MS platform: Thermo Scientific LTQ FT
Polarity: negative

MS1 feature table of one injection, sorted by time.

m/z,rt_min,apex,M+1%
311.000,7.76,4.5e3,-
482.977,7.76,3.2e3,-
350.988,7.76,3.0e3,-
751.022,7.76,2.1e3,-
610.997,7.76,2.1e3,-
306.990,7.76,1.8e3,-
654.957,7.76,1.8e3,-
788.978,7.76,1.5e3,-
546.943,7.76,1.5e3,-
332.982,7.76,1.4e3,-
757.030,7.76,1.3e3,-
597.013,7.76,1.1e3,-
404.084,7.76,7.9e2,-
711.357,7.76,7.7e2,-
601.025,7.80,6.1e3,-
595.004,7.80,5.3e3,-
610.980,7.80,4.1e3,24
319.947,7.80,3.5e3,-
454.977,7.80,2.5e3,-
321.083,7.80,1.7e3,-
342.938,7.80,1.6e3,-
632.958,7.80,1.4e3,-
475.951,7.80,1.4e3,-
423.027,7.80,1.1e3,-
364.930,7.80,8.8e2,-
581.020,7.80,8.5e2,-
579.043,7.84,9.2e3,-
595.020,7.84,8.7e3,-
304.983,7.84,5.3e3,-
773.003,7.84,1.9e3,-
446.998,7.84,1.1e3,-
524.953,7.84,9.1e2,-
1234.711,7.84,8.2e2,-
634.973,7.84,7.9e2,-
320.955,7.88,2.2e3,-
290.994,7.88,1.8e3,-
618.998,7.88,8.4e2,-
216.967,7.88,8.3e2,-
618.004,7.93,1.5e3,-
453.969,7.93,1.3e3,-
